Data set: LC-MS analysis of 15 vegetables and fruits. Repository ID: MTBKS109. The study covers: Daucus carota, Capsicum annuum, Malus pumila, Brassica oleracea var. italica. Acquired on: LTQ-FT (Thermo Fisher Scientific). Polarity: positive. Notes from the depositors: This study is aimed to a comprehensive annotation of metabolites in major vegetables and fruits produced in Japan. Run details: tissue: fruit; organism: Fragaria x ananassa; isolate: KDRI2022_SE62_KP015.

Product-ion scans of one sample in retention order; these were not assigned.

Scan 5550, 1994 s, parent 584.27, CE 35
m/z 189.02:19; 190.07:10; 191.05:5; 206.99:38; 208.06:23; 208.99:5; 255.12:5; 285.23:4; 286.21:4; 287.11:14; 288.15:14; 289.16:8; 312.24:5; 313.26:27; 314.19:26; 315.26:14; 331.09:58; 332.10:100; 333.10:44; 343.14:5; 344.20:11; 345.20:4

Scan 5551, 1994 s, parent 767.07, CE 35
m/z 259.01:7; 276.97:48; 289.08:3; 303.05:100; 429.04:2; 464.97:25

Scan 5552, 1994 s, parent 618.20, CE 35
m/z 327.09:23; 328.05:29; 382.24:2; 456.18:50; 457.15:100; 490.13:3; 601.13:5

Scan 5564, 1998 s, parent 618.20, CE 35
m/z 327.11:33; 381.18:2; 456.12:100; 489.04:4; 600.15:4

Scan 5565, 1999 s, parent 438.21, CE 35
m/z 285.12:3; 329.12:8; 341.16:6; 359.16:100

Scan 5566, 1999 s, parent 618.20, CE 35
m/z 327.04:24; 328.17:23; 456.14:49; 457.21:100; 490.08:4; 601.17:5

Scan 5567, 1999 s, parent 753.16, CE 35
m/z 247.05:25; 271.03:21; 289.06:34; 325.18:9; 337.17:4; 429.14:6; 447.08:23; 449.18:4; 459.21:5; 465.09:100; 465.99:10; 475.01:7; 477.20:7; 577.15:3; 583.08:21; 584.23:4; 585.14:16; 601.10:66; 602.08:9; 609.21:4; 627.01:10; 735.15:8

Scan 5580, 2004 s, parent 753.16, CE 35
m/z 247.01:33; 271.03:26; 288.99:49; 325.13:11; 329.21:5; 337.05:5; 429.17:7; 447.14:29; 449.18:6; 457.19:5; 458.22:11; 459.23:7; 465.06:100; 475.08:9; 477.16:9; 583.17:21; 585.15:17; 601.11:92; 609.25:6; 620.16:7; 627.12:12; 735.21:5

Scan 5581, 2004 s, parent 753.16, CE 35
m/z 229.07:3; 246.99:32; 271.08:22; 289.04:43; 313.02:4; 325.02:11; 429.20:8; 447.11:19; 448.11:4; 458.99:8; 465.07:100; 466.17:9; 475.14:7; 477.19:8; 583.10:24; 584.10:6; 585.14:15; 601.08:74; 602.12:16; 627.01:7; 717.16:4; 735.01:5

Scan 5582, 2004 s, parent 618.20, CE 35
m/z 327.06:23; 328.13:24; 456.16:54; 457.14:100; 490.02:6; 600.20:2; 601.27:7

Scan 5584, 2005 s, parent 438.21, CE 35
m/z 137.00:2; 283.13:3; 285.09:3; 286.19:3; 329.05:9; 330.14:9; 341.14:5; 342.22:7; 359.16:100; 360.16:100; 421.16:4

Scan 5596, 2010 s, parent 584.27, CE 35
m/z 189.07:14; 207.02:35; 219.14:4; 255.19:4; 281.23:3; 285.22:5; 287.16:17; 293.08:10; 299.16:5; 311.18:4; 313.23:32; 325.32:2; 331.07:100; 343.25:10; 422.16:24

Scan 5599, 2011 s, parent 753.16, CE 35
m/z 247.07:26; 271.07:25; 289.12:49; 325.07:12; 337.02:7; 429.17:9; 447.17:23; 449.13:7; 457.19:8; 458.24:16; 459.13:6; 465.07:89; 475.27:6; 477.19:8; 565.04:6; 583.18:26; 585.20:17; 601.09:100; 609.16:7; 620.50:15; 627.16:9; 716.92:5

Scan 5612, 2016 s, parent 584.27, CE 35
m/z 189.09:13; 206.97:25; 219.11:2; 285.06:5; 287.06:16; 293.12:3; 299.22:4; 311.17:4; 313.23:26; 331.07:100; 343.18:11; 422.22:3

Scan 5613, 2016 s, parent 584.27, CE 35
m/z 189.01:11; 207.00:28; 207.99:4; 219.07:3; 285.14:4; 287.11:12; 288.20:2; 299.17:3; 311.19:3; 313.12:24; 314.19:6; 331.03:100; 332.04:17; 343.10:8; 344.13:2

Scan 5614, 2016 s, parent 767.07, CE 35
m/z 231.11:2; 259.05:6; 277.05:43; 289.09:4; 303.04:100; 321.05:3; 385.11:3; 428.96:3; 464.99:32

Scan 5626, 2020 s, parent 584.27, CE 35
m/z 189.09:13; 207.01:28; 219.15:3; 255.05:3; 285.15:4; 287.09:16; 299.19:4; 311.16:3; 313.13:27; 331.10:100; 343.14:10

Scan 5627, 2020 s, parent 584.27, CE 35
m/z 189.01:11; 207.06:28; 208.08:4; 219.16:3; 255.17:2; 285.22:3; 287.06:14; 288.06:3; 299.14:4; 311.13:4; 313.11:25; 314.26:4; 331.05:100; 332.13:20; 343.08:9; 344.08:2

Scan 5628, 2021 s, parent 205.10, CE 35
m/z 187.99:100

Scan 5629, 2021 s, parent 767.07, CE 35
m/z 259.08:6; 274.94:2; 277.04:50; 289.15:3; 303.07:100; 321.20:2; 446.94:2; 465.02:26

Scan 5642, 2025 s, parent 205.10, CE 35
m/z 187.97:100

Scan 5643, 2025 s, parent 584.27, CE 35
m/z 189.02:10; 207.03:26; 208.13:3; 219.06:2; 255.07:2; 285.12:4; 287.08:13; 288.13:2; 299.11:3; 311.14:3; 313.15:23; 314.20:5; 331.09:100; 332.13:17; 343.15:8

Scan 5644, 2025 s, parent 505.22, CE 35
m/z 145.89:11; 170.01:4; 187.97:16; 205.04:100; 222.16:4; 244.94:4; 272.83:7; 343.25:21; 356.03:7; 357.43:4; 358.12:4; 366.17:4; 372.13:4; 390.48:4; 429.43:4; 452.53:6; 460.83:7; 477.67:5; 487.25:35; 488.05:9; 496.26:7; 505.55:4

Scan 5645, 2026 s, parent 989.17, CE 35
m/z 399.17:40; 465.05:26; 488.99:35; 507.10:39; 536.94:12; 663.50:34; 669.37:11; 684.55:18; 705.50:11; 765.98:38; 788.68:16; 790.29:13; 800.10:28; 827.52:37; 856.83:51; 860.37:42; 871.63:83; 872.57:20; 914.16:23; 952.74:34; 970.98:100; 971.61:20

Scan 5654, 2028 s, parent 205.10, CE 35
m/z 188.00:100

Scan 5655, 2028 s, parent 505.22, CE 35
m/z 144.05:3; 145.97:9; 163.96:10; 188.07:52; 203.15:5; 205.03:100; 245.13:4; 325.24:10; 325.87:3; 343.13:19; 372.22:4; 374.22:7; 396.23:6; 415.15:6; 427.89:3; 431.39:7; 443.07:6; 458.45:5; 469.48:10; 476.87:30; 487.32:12; 488.62:3

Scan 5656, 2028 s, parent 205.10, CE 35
m/z 188.95:100

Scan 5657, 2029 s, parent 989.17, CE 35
m/z 276.97:39; 302.94:7; 465.02:18; 479.21:10; 523.61:11; 533.26:12; 549.25:21; 559.36:7; 584.96:14; 591.42:16; 669.37:26; 698.31:24; 804.29:9; 809.42:13; 836.94:15; 841.87:12; 930.43:11; 932.84:16; 943.32:6; 945.29:7; 953.50:8; 971.03:100

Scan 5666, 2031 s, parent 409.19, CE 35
m/z 145.99:3; 188.03:35; 204.99:100; 391.33:3

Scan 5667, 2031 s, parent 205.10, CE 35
m/z 188.95:100

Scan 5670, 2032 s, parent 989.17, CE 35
m/z 276.78:13; 303.29:5; 385.09:5; 444.41:4; 465.24:4; 506.33:7; 525.31:8; 633.18:5; 651.41:6; 669.30:8; 672.57:8; 711.33:4; 717.26:8; 826.03:13; 875.50:4; 913.60:32; 927.12:7; 943.29:10; 971.13:100

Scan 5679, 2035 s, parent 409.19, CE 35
m/z 146.03:4; 188.02:32; 204.98:100

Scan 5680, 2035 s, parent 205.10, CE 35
m/z 188.94:100

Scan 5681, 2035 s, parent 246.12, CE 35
m/z 83.86:15; 132.91:35; 134.00:29; 140.16:5; 140.96:5; 156.00:5; 167.85:4; 174.04:4; 176.03:5; 185.95:11; 187.06:18; 199.13:11; 200.06:73; 201.98:8; 204.72:11; 210.06:13; 211.08:5; 216.10:5; 218.08:37; 223.56:5; 228.02:100; 229.02:16

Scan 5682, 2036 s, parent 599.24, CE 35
m/z 188.00:52; 204.98:100; 327.19:2; 331.10:3; 345.06:3; 499.11:5

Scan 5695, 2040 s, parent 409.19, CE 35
m/z 146.01:3; 188.01:35; 204.99:100

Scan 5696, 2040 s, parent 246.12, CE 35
m/z 83.94:13; 132.95:37; 133.87:19; 171.00:8; 174.03:7; 184.18:3; 186.08:15; 187.16:20; 198.20:4; 199.04:4; 200.14:61; 202.13:6; 204.01:4; 205.12:4; 209.97:10; 210.89:3; 216.14:3; 218.11:36; 222.55:9; 228.01:100; 229.11:20; 237.44:11

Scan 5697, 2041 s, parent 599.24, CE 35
m/z 188.06:53; 205.01:100; 331.09:2; 499.14:4

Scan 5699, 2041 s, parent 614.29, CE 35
m/z 189.11:20; 204.87:5; 207.00:31; 208.90:8; 224.02:6; 311.15:7; 331.19:8; 343.16:11; 361.19:100; 371.18:6; 372.95:10; 391.15:7; 410.14:7; 468.11:6; 494.22:6; 530.11:5; 565.73:13; 570.29:6; 572.52:6; 583.77:9; 596.13:34; 597.39:7

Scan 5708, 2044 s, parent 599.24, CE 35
m/z 187.96:55; 205.00:100; 499.19:4

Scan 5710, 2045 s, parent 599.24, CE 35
m/z 187.94:50; 189.00:28; 204.97:100; 206.07:61; 223.12:2; 347.15:3; 377.04:3; 500.15:4

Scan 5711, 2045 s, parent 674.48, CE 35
m/z 289.20:28; 300.38:26; 367.40:16; 396.15:39; 415.35:21; 426.41:25; 432.86:30; 469.70:68; 512.12:45; 527.31:34; 580.09:19; 581.39:19; 591.56:31; 611.99:20; 612.62:29; 628.38:17; 632.43:17; 642.97:21; 646.67:16; 651.56:23; 656.32:100; 657.15:35

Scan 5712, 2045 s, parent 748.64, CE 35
m/z 337.98:19; 341.05:15; 373.08:21; 425.34:15; 441.39:19; 543.18:15; 544.07:100; 545.54:15; 585.32:33; 586.11:23; 614.37:43; 637.59:14; 702.20:16; 703.71:21; 704.78:42; 705.41:38; 710.05:45; 714.12:17; 728.85:24; 729.83:21; 730.75:41; 739.46:26

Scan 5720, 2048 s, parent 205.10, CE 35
m/z 188.00:100

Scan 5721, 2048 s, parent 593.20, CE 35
m/z 188.01:49; 204.98:100; 575.32:4; 584.39:2

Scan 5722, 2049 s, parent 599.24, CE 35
m/z 187.97:48; 188.96:28; 204.99:100; 205.99:60; 222.96:4; 329.20:3; 347.12:6; 377.14:6; 396.07:2; 499.07:3; 500.09:5

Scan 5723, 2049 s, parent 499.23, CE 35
m/z 146.07:4; 187.99:31; 205.03:100; 252.40:4; 336.92:6; 379.04:7; 383.39:4; 416.77:6; 428.51:3; 463.13:12; 481.21:4; 487.78:5

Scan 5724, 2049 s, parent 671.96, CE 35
m/z 189.30:8; 205.09:27; 269.36:10; 287.18:8; 431.39:14; 449.17:20; 464.09:9; 466.10:36; 467.21:100; 468.03:42; 487.48:10; 509.35:12; 539.49:12; 553.52:12; 565.28:8; 587.53:15; 627.26:11; 628.14:21; 653.11:24; 654.39:9; 656.44:10; 658.37:13

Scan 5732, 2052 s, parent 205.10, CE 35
m/z 187.99:100

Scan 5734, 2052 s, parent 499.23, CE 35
m/z 146.00:5; 187.96:40; 205.01:100; 379.15:7; 463.09:2; 466.01:2; 481.23:11

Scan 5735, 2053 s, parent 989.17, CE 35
m/z 277.17:3; 303.23:15; 360.08:7; 465.39:9; 525.05:26; 569.20:8; 588.30:10; 651.88:5; 669.24:18; 678.26:14; 687.14:8; 688.60:9; 782.74:13; 859.13:11; 861.45:8; 913.77:21; 925.31:15; 926.08:6; 953.50:6; 971.15:100

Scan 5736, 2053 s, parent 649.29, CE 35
m/z 188.08:32; 204.94:100; 408.58:3; 445.03:3; 517.22:5; 569.48:3; 612.19:2; 631.31:2

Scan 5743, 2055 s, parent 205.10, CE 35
m/z 188.01:100

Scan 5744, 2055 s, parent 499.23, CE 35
m/z 145.96:8; 188.03:42; 205.04:100; 379.01:7; 452.53:3; 481.12:5

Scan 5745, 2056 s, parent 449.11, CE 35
m/z 287.05:100

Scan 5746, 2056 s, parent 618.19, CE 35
m/z 327.18:32; 456.12:100; 489.21:4; 600.16:5

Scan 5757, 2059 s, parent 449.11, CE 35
m/z 287.06:100

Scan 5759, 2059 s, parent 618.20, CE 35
m/z 327.08:29; 456.13:100; 471.14:2; 489.08:3; 600.21:4

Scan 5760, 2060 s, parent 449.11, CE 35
m/z 287.06:72; 288.05:100

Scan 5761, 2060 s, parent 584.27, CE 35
m/z 163.07:4; 175.06:5; 177.06:18; 179.08:7; 189.10:12; 203.01:5; 207.03:23; 219.01:8; 221.11:14; 281.13:3; 285.24:4; 287.11:18; 299.21:4; 305.10:3; 311.16:12; 313.19:28; 323.15:4; 325.28:3; 331.02:100; 341.11:4; 343.19:22; 345.27:2

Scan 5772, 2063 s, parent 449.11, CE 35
m/z 287.05:100

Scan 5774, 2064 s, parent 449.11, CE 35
m/z 287.08:75; 288.06:100

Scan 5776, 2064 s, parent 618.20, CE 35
m/z 327.06:34; 456.09:100; 489.10:3; 600.20:3
